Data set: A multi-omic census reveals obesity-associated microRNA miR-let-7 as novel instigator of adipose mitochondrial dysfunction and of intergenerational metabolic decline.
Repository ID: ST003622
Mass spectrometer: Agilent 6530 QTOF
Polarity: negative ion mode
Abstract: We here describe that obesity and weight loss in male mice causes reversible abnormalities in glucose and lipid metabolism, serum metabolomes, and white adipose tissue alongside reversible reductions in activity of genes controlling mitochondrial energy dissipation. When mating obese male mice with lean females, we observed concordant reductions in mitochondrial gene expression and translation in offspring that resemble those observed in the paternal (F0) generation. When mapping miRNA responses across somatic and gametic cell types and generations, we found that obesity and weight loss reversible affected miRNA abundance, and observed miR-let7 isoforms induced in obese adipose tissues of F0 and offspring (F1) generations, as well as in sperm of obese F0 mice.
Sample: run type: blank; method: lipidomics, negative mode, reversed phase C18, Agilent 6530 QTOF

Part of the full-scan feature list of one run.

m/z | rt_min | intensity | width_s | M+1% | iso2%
271.088 | 11.08 | 9.6e2 | 10 | - | -
936.994 | 11.08 | 9.3e2 | 8 | - | -
221.004 | 11.09 | 1.6e3 | 4 | - | -
159.113 | 11.09 | 1.3e3 | 5 | - | -
693.011 | 11.09 | 1.1e3 | 7 | - | -
874.991 | 11.09 | 1.0e3 | 6 | - | -
974.925 | 11.09 | 9.3e2 | 8 | - | -
238.997 | 11.10 | 1.6e3 | 4 | - | -
768.993 | 11.10 | 1.3e3 | 4 | - | -
717.028 | 11.10 | 1.1e3 | 37 | - | -
139.007 | 11.10 | 1.1e3 | 4 | - | -
456.028 | 11.10 | 9.5e2 | 11 | - | -
299.148 | 11.10 | 1.4e3 | 4 | - | -
179.062 | 11.10 | 1.3e3 | 3 | - | -
337.234 | 11.10 | 1.3e3 | 5 | - | -
859.014 | 11.10 | 1.2e3 | 8 | - | -
704.007 | 11.10 | 1.1e3 | 27 | - | -
353.206 | 11.11 | 1.5e3 | 22 | - | -
311.172 | 11.11 | 1.5e3 | 6 | - | -
423.140 | 11.11 | 1.3e3 | 4 | - | -
487.306 | 11.11 | 1.3e3 | 54 | - | -
384.937 | 11.11 | 9.4e2 | 8 | - | -
381.164 | 11.12 | 1.4e3 | 5 | - | -
636.016 | 11.12 | 1.0e3 | 21 | - | -
297.085 | 11.13 | 1.3e3 | 19 | - | -
396.988 | 11.13 | 1.2e3 | 32 | - | -
284.271 | 11.13 | 1.1e3 | 4 | - | -
225.022 | 11.14 | 1.7e3 | 4 | - | -
319.232 | 11.15 | 1.4e3 | 26 | - | -
139.011 | 11.15 | 1.2e3 | 5 | - | -
192.961 | 11.16 | 1.2e3 | 19 | - | -
465.013 | 11.16 | 1.2e3 | 13 | - | -
203.103 | 11.16 | 1.1e3 | 16 | - | -
792.867 | 11.16 | 9.6e2 | 9 | - | -
356.965 | 11.17 | 1.5e3 | 5 | - | -
363.248 | 11.17 | 1.1e3 | 6 | - | -
128.035 | 11.17 | 1.1e3 | 30 | - | -
538.025 | 11.17 | 1.1e3 | 25 | - | -
156.030 | 11.17 | 9.8e2 | 6 | - | -
374.027 | 11.17 | 9.1e2 | 10 | - | -
581.030 | 11.18 | 1.3e3 | 7 | - | -
483.144 | 11.18 | 1.0e3 | 12 | - | -
776.615 | 11.18 | 1.0e3 | 40 | - | -
284.033 | 11.18 | 9.4e2 | 4 | - | -
676.993 | 11.18 | 9.1e2 | 7 | - | -
234.977 | 11.19 | 1.3e3 | 17 | - | -
865.022 | 11.19 | 1.2e3 | 72 | - | -
465.020 | 11.19 | 1.2e3 | 12 | - | -
292.031 | 11.19 | 9.7e2 | 5 | - | -
303.002 | 11.20 | 1.5e3 | 25 | - | -
359.190 | 11.20 | 1.0e3 | 11 | - | -
627.211 | 11.20 | 9.0e2 | 11 | - | -
284.268 | 11.20 | 9.9e2 | 15 | - | -
142.120 | 11.21 | 1.2e3 | 9 | - | -
481.166 | 11.21 | 9.6e2 | 8 | - | -
381.224 | 11.21 | 9.2e2 | 3 | - | -
226.001 | 11.22 | 1.3e3 | 5 | - | -
463.184 | 11.22 | 1.1e3 | 5 | - | -
158.938 | 11.22 | 1.1e3 | 11 | - | -
486.991 | 11.22 | 9.4e2 | 2 | - | -
643.216 | 11.22 | 9.1e2 | 12 | - | -
657.017 | 11.23 | 1.0e3 | 12 | - | -
161.048 | 11.23 | 1.0e3 | 7 | - | -
378.099 | 11.23 | 9.3e2 | 3 | - | -
102.935 | 11.24 | 1.1e3 | 16 | - | -
202.033 | 11.24 | 1.4e3 | 7 | - | -
337.229 | 11.24 | 1.2e3 | 11 | - | -
504.133 | 11.24 | 1.1e3 | 113 | - | -
936.996 | 11.24 | 1.1e3 | 14 | - | -
990.992 | 11.24 | 9.6e2 | 5 | - | -
456.024 | 11.25 | 9.3e2 | 3 | - | -
261.134 | 11.25 | 9.3e2 | 7 | - | -
239.001 | 11.26 | 1.4e3 | 21 | - | -
965.995 | 11.26 | 1.1e3 | 9 | - | -
226.982 | 11.26 | 1.0e3 | 13 | - | -
373.203 | 11.26 | 9.3e2 | 5 | - | -
353.208 | 11.27 | 1.4e3 | 9 | - | -
269.247 | 11.27 | 1.3e3 | 9 | - | -
382.131 | 11.27 | 1.1e3 | 7 | - | -
1012.977 | 11.27 | 9.7e2 | 15 | - | -
284.992 | 11.27 | 9.7e2 | 5 | - | -
726.981 | 11.27 | 9.4e2 | 17 | - | -
241.217 | 11.28 | 9.7e2 | 18 | - | -
195.083 | 11.29 | 1.4e3 | 8 | - | -
947.008 | 11.29 | 9.6e2 | 15 | - | -
98.942 | 11.29 | 1.6e3 | 56 | - | -
299.148 | 11.29 | 1.4e3 | 6 | - | -
827.006 | 11.29 | 1.3e3 | 22 | - | -
181.071 | 11.29 | 1.3e3 | 19 | - | -
169.061 | 11.30 | 1.0e3 | 3 | - | -
471.031 | 11.31 | 1.7e3 | 25 | - | -
493.024 | 11.31 | 1.1e3 | 30 | - | -
383.009 | 11.31 | 1.0e3 | 3 | - | -
150.999 | 11.32 | 1.4e3 | 7 | - | -
888.997 | 11.32 | 9.3e2 | 17 | - | -
1037.008 | 11.33 | 1.6e3 | 29 | - | -
155.028 | 11.33 | 1.5e3 | 7 | - | -
529.018 | 11.33 | 1.4e3 | 12 | - | -
724.993 | 11.33 | 1.3e3 | 4 | - | -
352.215 | 11.33 | 1.3e3 | 22 | - | -
